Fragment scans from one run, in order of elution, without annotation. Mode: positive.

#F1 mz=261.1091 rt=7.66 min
260.7671|78; 260.9532|109;
261.0660|235; 261.1051|1000

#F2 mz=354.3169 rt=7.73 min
76.9985|49; 79.0184|131;
99.0705|67; 107.0520|42;
117.0713|87; 125.1095|66;
129.0723|74; 131.0708|40;
132.0930|69; 147.0646|42;
181.0801|42; 222.0523|45;
259.1489|36; 271.2412|35;
295.2785|75; 299.1503|41;
313.2274|50; 313.2904|173;
314.2635|44; 331.1417|42;
331.2475|146; 331.3007|660;
332.2357|58; 332.2899|289;
349.3079|65; 350.2837|37;
350.3213|38; 354.3161|1000

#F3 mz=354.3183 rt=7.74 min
99.0636|31; 101.0390|31;
111.1179|58; 113.0820|42;
117.0776|44; 121.0700|25;
131.0909|30; 147.0901|39;
149.0894|42; 158.9532|27;
175.1157|39; 195.1955|72;
202.1686|61; 213.1298|42;
223.0547|37; 224.9500|53;
231.2080|26; 288.3608|37;
301.2574|39; 303.2683|47;
313.2897|236; 314.2905|78;
331.2969|760; 332.3071|178;
349.2386|28; 349.3260|72;
350.2680|28; 354.3195|1000

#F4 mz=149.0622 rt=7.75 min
105.0379|140; 149.0607|1000

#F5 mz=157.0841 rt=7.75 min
156.0746|103; 157.0364|34;
157.0838|1000

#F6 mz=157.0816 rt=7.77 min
139.1161|154; 157.0816|1000

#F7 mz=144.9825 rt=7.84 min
104.9955|83; 121.9675|996;
131.9673|73; 144.9861|1000

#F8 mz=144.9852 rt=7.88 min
103.9587|206; 121.9328|139;
121.9669|1000; 123.9606|108;
144.9841|983

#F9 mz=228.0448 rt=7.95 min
107.0726|40; 145.0452|45;
158.9515|56; 183.1035|58;
209.1446|63; 228.0446|1000

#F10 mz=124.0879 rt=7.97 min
123.9691|46; 124.0554|148;
124.0887|1000

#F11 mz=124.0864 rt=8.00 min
123.0840|32; 123.9623|430;
124.0879|1000; 124.2991|63;
124.3166|49; 124.5096|46

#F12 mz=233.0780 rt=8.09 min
173.6932|17; 233.0814|1000

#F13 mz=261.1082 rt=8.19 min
101.7194|67; 136.0524|102;
261.1116|1000

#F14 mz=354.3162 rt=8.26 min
89.0596|74; 99.0671|67;
131.0977|85; 132.1028|55;
143.0936|35; 218.9106|44;
225.2012|52; 226.8555|85;
230.0935|47; 235.0257|67;
295.2784|41; 296.2605|42;
313.2334|35; 313.2862|258;
314.2353|48; 314.2749|43;
314.2979|45; 315.2908|47;
331.2160|30; 331.2632|128;
331.3002|1000; 332.3029|212;
333.3193|51; 334.3092|38;
338.1040|38; 350.3161|67;
352.2837|47; 354.3167|786

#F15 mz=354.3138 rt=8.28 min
100.0629|218; 102.0509|152;
135.0857|168; 225.8558|146;
295.2964|250; 296.1253|95;
313.2740|190; 313.2929|237;
331.2483|234; 331.2984|440;
332.3099|291; 337.4200|57;
339.2383|130; 349.3203|123;
352.2678|190; 352.3829|89;
354.3172|1000

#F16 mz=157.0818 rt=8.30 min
90.9532|53; 157.0829|1000

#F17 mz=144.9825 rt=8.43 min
103.9600|78; 121.9666|893;
122.1650|62; 122.9754|79;
123.9584|66; 123.9698|81;
131.9164|71; 131.9575|42;
133.9546|63; 144.9856|1000

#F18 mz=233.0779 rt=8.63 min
138.9597|66; 166.1036|57;
233.0804|1000

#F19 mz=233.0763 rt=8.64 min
233.0251|102; 233.0782|1000;
233.1256|97

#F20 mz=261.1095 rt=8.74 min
255.9875|31; 261.1079|1000

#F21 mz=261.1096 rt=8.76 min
201.1384|45; 261.1117|1000

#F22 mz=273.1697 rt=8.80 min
191.0501|206; 202.0623|145;
221.1243|54; 256.2451|177;
273.1726|1000

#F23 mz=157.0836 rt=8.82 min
156.0807|102; 157.0451|163;
157.0842|1000

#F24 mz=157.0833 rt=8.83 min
90.9808|41; 100.9212|26;
140.0832|16; 157.0831|1000

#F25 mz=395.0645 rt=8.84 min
80.9457|288; 145.1020|50;
198.8642|160; 273.2355|164;
337.0280|187; 337.0587|393;
337.0958|639; 337.1217|1000;
338.1103|82; 339.1073|123;
341.2040|119; 351.2675|164;
377.2201|228; 378.3196|78;
379.3464|164; 393.2166|201

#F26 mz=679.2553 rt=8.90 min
337.1032|549; 338.1067|101;
365.1344|1000; 366.1375|241;
367.1364|45

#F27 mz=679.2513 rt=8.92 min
337.1046|499; 338.1043|105;
365.1345|1000; 366.1395|225

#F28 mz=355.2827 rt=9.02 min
219.0984|1000; 226.9424|576;
299.1702|894; 353.1941|515

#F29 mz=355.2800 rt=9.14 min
240.0464|500; 327.2171|1000;
352.4174|489; 353.1096|351

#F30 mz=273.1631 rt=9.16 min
132.9857|760; 135.0035|915;
183.1084|577; 216.8964|747;
231.1224|915; 271.1463|1000

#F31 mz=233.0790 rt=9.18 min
137.0961|97; 174.0663|79;
190.9093|36; 233.0795|1000

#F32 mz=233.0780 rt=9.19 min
189.0997|136; 230.2080|49;
233.0787|1000

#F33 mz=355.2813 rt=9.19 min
136.0204|83; 153.0829|71;
184.1151|72; 224.0643|66;
284.1910|48; 318.9863|88;
339.3421|60; 353.2533|49;
355.2845|1000

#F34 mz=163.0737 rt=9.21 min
162.0659|170; 162.9105|382;
163.0326|54; 163.0782|1000;
163.1337|134

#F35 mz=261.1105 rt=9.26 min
218.1288|57; 261.1106|1000

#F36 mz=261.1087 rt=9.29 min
259.1080|117; 261.1096|1000

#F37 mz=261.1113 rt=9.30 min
168.0456|1000; 182.0755|700

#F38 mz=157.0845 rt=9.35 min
102.0879|83; 113.0404|79;
157.0837|1000

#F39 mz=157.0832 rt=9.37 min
139.1218|18; 157.0849|1000

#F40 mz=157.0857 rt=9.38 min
116.0439|58; 157.0876|1000

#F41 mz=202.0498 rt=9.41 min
80.9501|59; 200.2103|42;
202.0481|1000

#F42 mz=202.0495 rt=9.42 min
168.0930|65; 202.0486|1000

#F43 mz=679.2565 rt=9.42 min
283.2594|58; 337.1064|592;
338.1076|108; 365.1358|1000;
366.1412|188; 367.1437|46

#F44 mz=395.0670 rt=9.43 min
133.1032|97; 142.0745|141;
151.0534|65; 173.0698|192;
196.1121|119; 214.1630|143;
337.0203|35; 337.1043|1000;
338.0374|73; 338.0912|68;
338.2034|70; 354.9680|108;
355.1187|157; 377.3470|127;
393.2235|89; 393.3039|76

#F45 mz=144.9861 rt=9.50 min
121.9163|58; 121.9705|1000;
122.9643|39; 124.0496|37;
131.9664|102; 134.9563|61;
144.9856|776

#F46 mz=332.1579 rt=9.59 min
105.0308|162; 132.9917|123;
149.0640|1000; 165.9147|113;
203.0643|116; 205.0826|76;
223.0932|104; 295.1837|109;
315.1290|83

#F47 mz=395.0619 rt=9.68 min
226.9566|31; 233.2210|33;
337.0420|54; 337.1067|1000;
338.1008|231; 348.9705|49;
377.3216|150; 378.2857|56;
393.1739|45; 393.2250|141;
393.3167|60

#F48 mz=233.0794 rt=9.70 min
232.0943|126; 232.2672|150;
233.0243|68; 233.0807|1000;
233.1234|109

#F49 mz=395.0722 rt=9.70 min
107.0897|117; 107.9473|89;
133.1014|78; 170.9978|112;
334.9584|54; 337.0169|80;
337.0656|67; 337.1087|1000;
338.1162|298; 377.3232|102;
393.2856|117

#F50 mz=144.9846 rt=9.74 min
103.9531|29; 121.9669|829;
123.9683|99; 131.9640|156;
132.9391|66; 144.9857|1000

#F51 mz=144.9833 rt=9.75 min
103.9267|77; 103.9588|109;
121.9162|63; 121.9365|77;
121.9661|298; 123.9626|52;
131.9554|21; 133.9454|71;
133.9680|98; 144.9799|1000

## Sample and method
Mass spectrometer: maXis
Study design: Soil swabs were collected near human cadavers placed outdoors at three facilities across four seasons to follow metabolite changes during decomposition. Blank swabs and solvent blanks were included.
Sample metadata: method: reverse phase C18, positive ESI, maXis II; run type: blank
Title: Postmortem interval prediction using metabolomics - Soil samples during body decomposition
